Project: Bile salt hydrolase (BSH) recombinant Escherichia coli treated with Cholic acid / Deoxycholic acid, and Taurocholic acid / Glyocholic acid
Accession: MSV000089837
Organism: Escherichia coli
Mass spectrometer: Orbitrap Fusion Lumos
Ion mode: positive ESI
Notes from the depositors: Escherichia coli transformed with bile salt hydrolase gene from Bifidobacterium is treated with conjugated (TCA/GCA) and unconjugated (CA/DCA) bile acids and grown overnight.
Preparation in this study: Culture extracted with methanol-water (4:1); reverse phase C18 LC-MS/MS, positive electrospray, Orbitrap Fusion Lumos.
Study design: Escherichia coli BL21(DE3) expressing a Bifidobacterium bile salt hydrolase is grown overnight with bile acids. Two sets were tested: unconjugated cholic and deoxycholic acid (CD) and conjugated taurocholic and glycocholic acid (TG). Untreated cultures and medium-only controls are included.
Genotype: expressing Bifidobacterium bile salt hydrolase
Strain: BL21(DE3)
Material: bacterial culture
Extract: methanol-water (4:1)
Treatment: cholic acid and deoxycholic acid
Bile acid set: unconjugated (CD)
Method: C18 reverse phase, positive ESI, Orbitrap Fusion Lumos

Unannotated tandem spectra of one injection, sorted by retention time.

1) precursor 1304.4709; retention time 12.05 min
strong (>30%): 976.2955 1075.3643 863.2112 667.2575
medium (5-30%): 649.2466 977.3873 765.2349 520.2042 878.3183 636.1918 230.1136 409.1722 747.2237 329.1823 538.2149 466.1573 618.1817 879.4086 309.1192 208.0717 762.3304 948.3031

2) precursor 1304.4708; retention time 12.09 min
strong (>30%): 976.2945 1075.3619 863.2104 649.2458
medium (5-30%): 977.3857 667.2568 878.3171 636.1910 520.2038 329.1818 230.1133 765.2334 747.2232 466.1566 564.1338 208.0716 397.1351 409.1720 538.2143 391.1613 959.3736 309.1194

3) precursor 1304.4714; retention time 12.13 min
strong (>30%): 976.2948 1075.3624 863.2107 649.2457
medium (5-30%): 667.2565 977.3867 747.2233 329.1819 878.3170 466.1567 564.1329 520.2034 230.1134 636.1909 959.3741 409.1721 208.0715 391.1614 765.2328 538.2136 618.1802 948.2985

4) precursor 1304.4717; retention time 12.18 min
strong (>30%): 976.2952 1075.3636 863.2109 649.2462
medium (5-30%): 667.2575 977.3876 636.1906 747.2238 466.1577 564.1342 520.2049 878.3187 329.1822 959.3766 230.1136 879.4088 208.0719 409.1722 765.2350 510.2204 397.1363 391.1606

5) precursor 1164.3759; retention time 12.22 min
strong (>30%): 914.2229 1027.3030 816.2442 718.2678 618.1816 929.3279 747.2239 148.0829 148.0776 845.1995 391.1610 337.1144 466.1571 535.1783 932.2333 520.2042 148.0928 148.0677 148.0878 662.1106 148.0729 831.3550

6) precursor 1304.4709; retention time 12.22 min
strong (>30%): 976.2950 1075.3630 863.2108 649.2465
medium (5-30%): 466.1571 747.2234 667.2576 520.2040 636.1907 878.3187 977.3863 564.1346 329.1819 230.1136 538.2143 409.1721 765.2345 959.3767 879.4087 397.1365 780.3417 958.2850

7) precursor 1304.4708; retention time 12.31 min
strong (>30%): 976.2950 1075.3625 863.2109
medium (5-30%): 649.2462 667.2568 636.1912 564.1337 747.2217 977.3880 329.1817 466.1568 878.3202 230.1135 409.1721 507.1474 391.1613 958.2829 860.3120 1039.6359 706.5500 903.7549 331.0537

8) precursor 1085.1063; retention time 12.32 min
strong (>30%): 926.4980 344.1818 583.3243 1032.6079 927.5025 638.3506
medium (5-30%): 848.4518 537.3038 584.3271 1033.6108 227.1027 391.2342 933.5394 229.1182 472.2916 342.1812 409.2451 199.1079 455.2660 620.3418 849.4522 308.1966

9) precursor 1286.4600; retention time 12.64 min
strong (>30%): 958.2842 1057.3512 845.2010 148.0829 564.1338 649.2454
medium (5-30%): 148.0772 520.2043 618.1826 329.1815 466.1579 148.0936 337.1140 148.0717 397.1357 959.3726 309.1184 148.0661 148.0879 148.0611 230.1136 747.2214

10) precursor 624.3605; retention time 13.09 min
strong (>30%): 229.1547
medium (5-30%): 283.1288 148.0829 148.0769 148.0887 148.0714 148.0943 396.2130 148.0658
weak (<5%): 148.0997 148.1217 148.0602

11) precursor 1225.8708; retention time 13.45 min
strong (>30%): 355.2634 373.2740 817.5829
medium (5-30%): 799.5725 337.2526 781.5624
weak (<5%): 391.2846

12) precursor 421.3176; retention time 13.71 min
strong (>30%): 377.2628
medium (5-30%): 376.2595

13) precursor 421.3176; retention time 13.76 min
strong (>30%): 377.2629
medium (5-30%): 376.2596

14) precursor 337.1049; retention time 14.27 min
strong (>30%): 337.1044
weak (<5%): 279.1948 301.2161 213.8149 185.1322 283.9414 85.9077

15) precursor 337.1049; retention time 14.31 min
strong (>30%): 337.1045
weak (<5%): 209.1322 319.2416 82.9894 301.2146 89.8745 83.8741 204.0300 95.0853 206.8155 225.1642

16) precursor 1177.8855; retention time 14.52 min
strong (>30%): 357.2788
medium (5-30%): 785.5922 375.2895 339.2683 767.5817

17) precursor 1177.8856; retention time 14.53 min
strong (>30%): 357.2788 358.2822
medium (5-30%): 787.5990 359.2853 786.5960 375.2894 376.2928 339.2683 769.5886 340.2716 768.5857 785.5925
weak (<5%): 377.2961

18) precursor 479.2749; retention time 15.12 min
strong (>30%): 419.2534 479.2746
medium (5-30%): 419.2737

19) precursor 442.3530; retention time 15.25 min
strong (>30%): 442.3529 231.0392 271.1540 93.0358 351.2138 347.4233
medium (5-30%): 208.9912 106.9108 182.8050

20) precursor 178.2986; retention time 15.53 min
strong (>30%): 134.0963 148.0834 148.0781 149.1197 148.0730 148.0883
medium (5-30%): 148.0681 148.0933 148.0579 148.0630 121.0885 163.1353 130.9073 53.9960 148.1742 117.9826 83.9655 83.9793 167.0282

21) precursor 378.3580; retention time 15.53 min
strong (>30%): 151.0964 283.3336 378.3575 274.7509
medium (5-30%): 103.1142 216.8385 193.8927 179.1950

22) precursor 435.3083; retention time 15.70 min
strong (>30%): 435.3079
medium (5-30%): 148.0798 148.0854 148.0743 148.0906 148.0692 148.1011 148.0638
weak (<5%): 148.0959 411.2665 261.0768 135.0443 401.4765 148.0584 366.9001 364.8525 311.0674 222.8795 209.9522 148.1111 415.4385 147.9834

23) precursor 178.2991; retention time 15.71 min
strong (>30%): 134.0965 148.0785 148.0841
medium (5-30%): 148.0733 149.1201 148.0681 148.0893 148.0946 148.0998 163.1355 148.0630 121.0884 75.1030 127.1205 64.0633 66.9955 70.0272

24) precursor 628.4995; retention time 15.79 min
strong (>30%): 628.4994 611.4730 89.0595 233.9446 409.0800 528.3184
medium (5-30%): 431.0012 515.9500 503.9035 112.0665 113.0983

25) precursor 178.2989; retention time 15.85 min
strong (>30%): 134.0963 149.1199
medium (5-30%): 135.1038 121.0888 163.1354 142.9436 165.1988 97.9944 157.8546 89.0695 59.0732 78.9841

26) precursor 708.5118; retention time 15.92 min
strong (>30%): 663.4567 495.2687 551.3318 327.0796 607.3945
medium (5-30%): 383.1416 439.2045 509.0529 544.5286 583.4481 248.0072 583.3795 176.9855 246.1754 514.9672 507.2047 154.0078 564.5845 628.2809 109.8994

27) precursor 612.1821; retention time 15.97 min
strong (>30%): 357.0674 612.1838 355.0698
medium (5-30%): 299.0618 91.0573 239.0949 356.0710 285.0097 301.0585 286.0100 420.9917 287.0065 167.0555 333.6546 387.2893 87.0707 449.2853 421.1183 357.4070 224.9392 298.1935 129.9922

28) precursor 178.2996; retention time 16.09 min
strong (>30%): 134.0962 149.1197
medium (5-30%): 163.1355 121.0884 135.1040 138.8814 131.0760 161.9308 65.9173 122.8781 160.1971 90.9580

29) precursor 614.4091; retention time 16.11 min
strong (>30%): 614.4088
medium (5-30%): 148.0827 148.0770 148.0880 148.0717 148.0935 148.0663 148.0982 148.0609 326.1061 289.7749 466.1387 525.4439 476.9348 534.4416 380.2438 602.7079 327.2021 185.9595 402.7451 148.1245
weak (<5%): 238.7696

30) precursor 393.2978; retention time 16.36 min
strong (>30%): 393.2978
medium (5-30%): 312.8222 93.1051 65.9550 373.0414
weak (<5%): 235.1962 123.1458 167.9108 129.1015

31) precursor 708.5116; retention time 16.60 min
strong (>30%): 495.2685 663.4570 551.3312 607.3950
medium (5-30%): 439.2047 327.0789 445.7216 708.5140 675.6226 310.0714 117.9365 212.9977 276.0376 531.4562 401.8635

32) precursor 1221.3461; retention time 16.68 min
strong (>30%): 355.0702 299.0617 359.0281 285.0102 429.0899 371.1031 445.1196
medium (5-30%): 1129.7836 535.3165 233.8529 1033.2157 257.9858 288.1483 448.5240 486.7500 824.5602 243.0078 226.7726 239.0955 148.1420 236.2104 126.9064

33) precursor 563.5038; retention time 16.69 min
strong (>30%): 563.5038
medium (5-30%): 148.0793 148.0846 148.0740 148.0896 148.0692 148.0943 148.0642 148.0995
weak (<5%): 207.2438 95.0855 461.4894 148.1042 561.2948 262.2244 454.3731 114.1324

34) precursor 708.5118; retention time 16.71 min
strong (>30%): 663.4570 495.2686 551.3317 607.3946 327.0798
medium (5-30%): 383.1428 439.2058 708.5154

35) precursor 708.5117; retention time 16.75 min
strong (>30%): 665.4603 609.3979
medium (5-30%): 553.3354 497.2729 496.2694 664.4567 552.3324 328.0818 608.3952 327.0784 440.2072 329.0843 383.1412 495.2661

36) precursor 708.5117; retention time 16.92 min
strong (>30%): 663.4570 495.2685 551.3313 327.0797 607.3943
medium (5-30%): 383.1427 708.5142 439.2057
weak (<5%): 363.1277

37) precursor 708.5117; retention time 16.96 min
strong (>30%): 495.2684 663.4569 551.3315 607.3939 327.0798
medium (5-30%): 439.2055 383.1419 708.5124 494.0186 388.3499 86.0430 127.1250 233.2365 226.8545

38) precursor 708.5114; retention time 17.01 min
strong (>30%): 495.2683 663.4568 551.3314 327.0796 607.3942
medium (5-30%): 148.0786 148.0843 439.2057 383.1428 148.0897 148.0733 708.5134 148.0948 148.0676 148.0628 134.9197 148.1002 313.3308 113.9828 148.0575
weak (<5%): 169.8402

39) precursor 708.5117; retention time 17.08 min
strong (>30%): 663.4569 495.2686 551.3311 607.3945
medium (5-30%): 148.0779 148.0835 327.0797 439.2058 148.0729 708.5131 148.0886 148.0937 148.0679 148.0986 383.1427 148.0575 148.0625
weak (<5%): 148.1035 298.8321 152.1767 329.3154

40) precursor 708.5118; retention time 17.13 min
strong (>30%): 663.4573 495.2687 551.3317 607.3940 327.0799
medium (5-30%): 383.1432 708.5161 439.2060 176.1140 396.8282 200.8031 223.0178 570.6323 360.1096 345.1733 128.9601 209.2226 317.7634 456.9846 139.0533 104.9553 271.2746

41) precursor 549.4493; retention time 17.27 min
strong (>30%): 549.4492
medium (5-30%): 148.0802 148.0856 148.0749 148.0909 148.0699 148.0960
weak (<5%): 148.1009 148.0645 237.8548 148.0547 148.0593 459.1303 122.8857 260.0026 269.0469 111.1302 218.8278 218.9864 179.0288 211.0014

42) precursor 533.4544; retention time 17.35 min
strong (>30%): 533.4538
weak (<5%): 72.9888 239.1171 277.1292 311.0320

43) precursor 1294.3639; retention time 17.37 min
strong (>30%): 355.0699 359.0292 299.0618 285.0097 429.0896 445.1200 371.1019 379.1620 981.2891
medium (5-30%): 505.0317 463.9131 360.0932 226.0902 225.0433 265.3207 345.3757 225.7458 172.9086 175.1215 132.0537 145.9027

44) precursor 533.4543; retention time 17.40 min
strong (>30%): 533.4538
weak (<5%): 367.3909 364.0530 509.5065 111.0045 345.6794 341.9224

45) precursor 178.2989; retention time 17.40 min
strong (>30%): 134.0963 148.0791 148.0849 149.1198 148.0735 148.0957 148.0902
medium (5-30%): 148.0682 121.0887 163.1357 148.0630 148.1006 148.0574 123.0374 139.8382 86.9333 128.9561 112.9465 148.0420

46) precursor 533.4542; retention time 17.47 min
strong (>30%): 533.4537
weak (<5%): 354.3843 97.1325 118.0007 193.0183 478.0157 226.7709 224.0596 327.0945 116.9943 367.6747 163.7944 105.9871 86.9223 197.9178 216.1695 103.8741

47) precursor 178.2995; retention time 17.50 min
strong (>30%): 134.0963 149.1199
medium (5-30%): 121.0884 163.1358 61.9180 52.0227 68.0902

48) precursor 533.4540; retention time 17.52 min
strong (>30%): 533.4539
weak (<5%): 278.8387 252.9523 390.2227 269.9418 249.7435 97.9562

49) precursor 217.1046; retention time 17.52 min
strong (>30%): 217.1045
medium (5-30%): 112.9792 145.8472
weak (<5%): 183.9870 70.0734 93.9893 58.0839 65.9803

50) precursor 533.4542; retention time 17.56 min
strong (>30%): 533.4537
weak (<5%): 339.1220 499.7605 229.1770 163.9358 296.0284 132.8577 195.0513 158.0688 159.8912 81.9035

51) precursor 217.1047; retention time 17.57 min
strong (>30%): 217.1046
medium (5-30%): 148.0784
weak (<5%): 186.9539 173.1602 77.1082 56.0630 57.0686 56.0448

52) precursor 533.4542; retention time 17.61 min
strong (>30%): 533.4540
medium (5-30%): 148.0783 148.0840 148.0730 148.0947 148.0892 148.0677 148.0625 148.1050 148.0574 148.0998 520.8690 148.1151
weak (<5%): 148.0269 258.1756 423.5094 177.8925 509.5316 159.8451 97.8820 386.9116 357.7466

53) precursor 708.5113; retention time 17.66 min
strong (>30%): 663.4570 495.2688 551.3315 607.3942
medium (5-30%): 327.0798 148.0820 148.0764 148.0930 439.2054 148.0877 148.0712 383.1412 708.5120 148.0656 148.0607 148.0980 266.1974 663.4891 693.1115 493.8489 432.9709 678.9049

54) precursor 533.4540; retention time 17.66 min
strong (>30%): 533.4541
weak (<5%): 267.7809 127.9775 119.1446 424.9659 249.9073 94.0513 204.9341 160.1361

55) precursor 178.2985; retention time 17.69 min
strong (>30%): 134.0964 149.1199
medium (5-30%): 163.1356 146.0085 74.1016 60.0453 92.9262 134.8230

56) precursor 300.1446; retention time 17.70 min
strong (>30%): 300.1446 106.0650
medium (5-30%): 148.0798 148.0853 148.0742 148.0904 148.0692 148.0957 93.0573 148.0641 84.0273 202.9804 148.1008 251.0522
weak (<5%): 159.9246 179.1402

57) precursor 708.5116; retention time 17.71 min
strong (>30%): 663.4575 495.2687 551.3314 607.3949
medium (5-30%): 327.0799 383.1426 708.5164 439.2049 536.4332 632.4265 696.8116 423.2128 305.7579 583.4036 240.2283 263.9363

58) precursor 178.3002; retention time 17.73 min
strong (>30%): 134.0964 149.1199
medium (5-30%): 121.0884 163.1354 129.1554 175.9516 131.8886 135.1041 104.9060 100.1275

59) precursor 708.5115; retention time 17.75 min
strong (>30%): 663.4570 495.2688
medium (5-30%): 607.3946 551.3315 327.0802 383.1428 496.5646 708.5129 686.2496 167.1773 371.2098 548.1027 134.0227 293.3418 457.9961 532.6595 129.9657 155.9530 232.0439

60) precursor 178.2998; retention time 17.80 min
strong (>30%): 134.0963 148.0826 148.0767
medium (5-30%): 148.0882 148.0937 148.0658 148.0712 149.1199 148.0986 148.0398 61.9652 113.0798

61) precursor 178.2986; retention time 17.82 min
strong (>30%): 134.0963 149.1198
medium (5-30%): 163.1354 78.9146

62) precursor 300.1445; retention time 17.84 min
strong (>30%): 300.1445
medium (5-30%): 106.0650 148.0824 148.0766 148.0712 148.0877 148.0931 148.0660 148.0983 148.0609 93.0573
weak (<5%): 135.1777 179.7811 106.0291 86.8963 85.9245 76.9357 67.0427 97.9546

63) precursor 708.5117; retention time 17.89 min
strong (>30%): 663.4569 607.3940 495.2687 551.3315
medium (5-30%): 327.0797 383.1432 708.5157 439.2049
weak (<5%): 288.7777
